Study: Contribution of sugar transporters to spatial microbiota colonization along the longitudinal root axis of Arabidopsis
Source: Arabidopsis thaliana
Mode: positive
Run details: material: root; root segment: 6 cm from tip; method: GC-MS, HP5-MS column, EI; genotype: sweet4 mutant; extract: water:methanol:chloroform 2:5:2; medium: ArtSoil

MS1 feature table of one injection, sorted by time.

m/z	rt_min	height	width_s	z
242.1	14.60	3.9e3	2	-
84.0	14.60	3.8e3	2	-
260.1	14.60	3.6e3	2	-
186.0	14.60	3.5e3	2	-
288.1	14.60	3.4e3	2	-
200.0	14.60	2.5e3	2	-
314.1	14.60	2.4e3	2	-
114.0	14.60	2.3e3	3	-
155.0	14.60	2.1e3	3	-
199.0	14.60	2.0e3	2	-
304.1	14.60	1.7e3	2	-
232.0	14.60	1.5e3	2	-
214.0	14.60	1.5e3	2	-
70.0	14.60	3.2e3	2	-
364.1	14.61	2.3e3	2	-
264.0	14.61	1.7e3	3	-
428.2	14.64	1.2e4	2	1
403.2	14.64	3.5e3	2	1
503.3	14.64	3.4e3	2	1
160.0	14.65	1.8e3	3	-
422.2	14.67	1.4e3	1	-
236.0	14.67	2.1e3	2	-
249.0	14.69	1.4e3	5	-
379.1	14.69	1.3e3	2	1
146.1	14.70	6.1e3	2	-
295.1	14.70	5.1e3	2	1
169.0	14.70	4.2e3	2	-
271.1	14.70	2.1e3	2	-
287.1	14.70	2.1e3	2	-
377.2	14.70	4.2e3	2	-
290.1	14.70	2.8e3	2	-
317.1	14.70	2.1e3	2	-
255.0	14.70	1.3e3	2	-
188.1	14.73	4.2e3	3	-
347.1	14.73	1.5e3	3	-
432.2	14.74	3.1e3	2	-
112.0	14.74	2.0e3	2	-
87.0	14.74	3.9e3	2	-
66.9	14.74	3.1e3	3	-
97.0	14.74	3.1e3	3	-
334.1	14.74	3.1e3	2	-
61.0	14.74	2.9e3	3	-
261.1	14.74	2.9e3	2	-
155.0	14.74	2.7e3	3	-
196.0	14.74	2.5e3	2	-
336.1	14.74	2.4e3	2	-
258.1	14.74	1.5e3	2	-
335.1	14.74	1.5e3	2	-
315.0	14.74	1.4e3	2	-
102.0	14.75	1.1e4	2	-
173.0	14.75	1.1e4	2	-
114.0	14.75	1.0e4	2	-
175.0	14.75	9.6e3	2	-
145.0	14.75	9.3e3	2	-
83.0	14.75	9.3e3	2	-
202.1	14.75	8.8e3	2	-
243.1	14.75	8.6e3	2	-
142.0	14.75	8.0e3	2	-
128.0	14.75	7.8e3	2	-
116.0	14.75	7.8e3	2	-
215.1	14.75	7.2e3	2	-
366.2	14.75	6.6e3	2	1
132.0	14.75	6.3e3	3	-
333.1	14.75	6.0e3	2	-
265.1	14.75	5.8e3	2	1
270.1	14.75	5.1e3	2	-
331.1	14.75	4.6e3	2	-
242.1	14.75	4.5e3	2	-
228.1	14.75	4.5e3	2	-
345.1	14.75	4.1e3	2	-
99.0	14.75	3.9e3	2	-
259.1	14.75	3.9e3	2	-
144.0	14.75	3.8e3	2	-
84.0	14.75	3.7e3	3	-
187.1	14.75	3.4e3	2	-
86.0	14.75	3.3e3	3	-
85.0	14.75	3.3e3	3	-
71.1	14.75	3.2e3	5	-
168.0	14.75	2.7e3	2	-
152.0	14.75	2.7e3	2	-
290.1	14.75	2.3e3	2	-
257.0	14.75	2.2e3	2	-
271.1	14.75	2.2e3	2	-
389.1	14.75	2.1e3	2	-
359.1	14.75	2.1e3	2	-
254.0	14.75	1.9e3	2	-
328.1	14.75	1.6e3	2	-
180.0	14.75	1.6e3	2	-
288.1	14.75	1.4e3	3	-
246.1	14.75	1.1e4	2	-
269.1	14.75	1.1e4	2	-
172.1	14.75	1.0e4	2	-
275.1	14.75	1.0e4	2	-
376.2	14.75	9.9e3	2	1
210.1	14.75	9.1e3	2	1
343.1	14.75	9.0e3	2	-
332.2	14.75	8.3e3	2	-
186.1	14.75	8.1e3	2	-
344.1	14.75	7.5e3	2	-
115.0	14.75	7.4e3	2	-
245.1	14.75	6.6e3	2	-
276.1	14.75	6.5e3	2	-
464.2	14.75	6.1e3	2	1
302.1	14.75	6.1e3	2	-
247.1	14.75	5.9e3	2	-
256.1	14.75	5.6e3	2	-
268.1	14.75	5.2e3	2	-
169.0	14.75	5.0e3	2	-
113.0	14.75	4.6e3	2	-
82.0	14.75	4.2e3	2	-
358.1	14.75	4.1e3	2	-
260.1	14.75	4.0e3	2	-
88.0	14.75	3.9e3	2	-
304.1	14.75	3.8e3	2	-
390.2	14.75	3.7e3	2	1
141.0	14.75	3.6e3	2	-
200.0	14.75	3.5e3	2	-
209.0	14.75	3.4e3	2	-
170.0	14.75	3.4e3	2	-
240.0	14.75	3.3e3	2	-
330.1	14.75	3.2e3	2	-
214.0	14.75	3.2e3	2	-
303.1	14.75	2.8e3	2	-
316.1	14.75	2.7e3	2	-
346.1	14.75	2.7e3	2	-
248.1	14.75	2.6e3	2	-
176.0	14.75	2.4e3	2	-
342.1	14.75	2.4e3	2	-
198.1	14.75	2.3e3	2	-
98.0	14.75	2.2e3	2	-
241.1	14.75	2.1e3	3	-
433.2	14.75	2.1e3	2	-
286.1	14.75	2.0e3	2	-
360.1	14.75	2.0e3	2	-
554.3	14.75	2.0e3	2	1
393.1	14.75	1.8e3	2	-
111.0	14.75	1.8e3	2	-
185.0	14.75	1.7e3	2	-
199.0	14.75	1.5e3	3	-
140.0	14.75	1.5e3	2	-
379.1	14.75	1.4e3	1	1
434.2	14.75	1.4e3	2	-
68.0	14.75	1.4e3	3	-
466.3	14.75	6.8e3	2	1
448.2	14.75	2.8e3	2	1
151.0	14.75	2.8e3	2	-
422.3	14.75	2.2e3	2	1
81.0	14.75	1.6e3	6	-
420.1	14.75	1.5e3	2	1
350.1	14.75	1.4e3	2	-
313.2	14.80	1.6e3	2	-
230.1	14.80	8.4e3	2	-
128.0	14.80	6.5e3	2	-
200.1	14.80	3.6e3	2	-
434.2	14.80	2.0e3	2	-
228.1	14.80	3.3e3	1	-
176.0	14.80	2.6e3	2	-
329.1	14.80	2.1e3	2	-
140.0	14.81	2.0e3	2	-
273.1	14.81	1.5e3	3	-
188.1	14.81	3.3e3	2	-
272.1	14.81	1.5e3	2	-
518.3	14.81	1.7e3	2	-
154.1	14.82	5.8e3	2	-
303.0	14.82	3.1e3	2	-
254.1	14.82	2.0e3	2	-
110.0	14.83	1.8e3	2	-
299.2	14.88	5.4e3	2	-
145.0	14.88	1.9e3	4	-
293.1	14.89	2.1e3	2	-
192.0	14.89	1.5e3	3	-
119.0	14.90	2.8e3	3	-
210.1	14.90	1.7e3	2	-
221.0	14.90	4.0e3	2	1
308.1	14.90	3.0e3	2	-
246.1	14.90	1.9e3	2	-
302.1	14.90	1.8e3	2	-
269.0	14.90	1.7e3	2	-
324.1	14.90	1.6e3	2	1
233.1	14.90	8.1e3	2	-
307.1	14.90	7.6e3	2	-
201.1	14.90	7.5e3	2	-
291.1	14.90	6.4e3	2	1
277.1	14.90	5.9e3	2	-
230.1	14.90	5.0e3	2	-
101.0	14.90	3.7e3	3	-
190.0	14.90	3.7e3	2	-
177.0	14.90	3.6e3	2	-
163.0	14.90	3.5e3	2	1
231.1	14.90	3.2e3	2	-
203.0	14.90	2.6e3	3	-
268.1	14.90	2.6e3	2	-
83.0	14.90	2.5e3	3	-
175.0	14.90	2.4e3	2	-
186.0	14.90	2.4e3	2	-
243.1	14.90	2.1e3	3	-
274.1	14.90	2.0e3	2	-
169.0	14.90	2.0e3	2	-
232.1	14.90	1.9e3	2	-
216.1	14.90	1.6e3	2	-
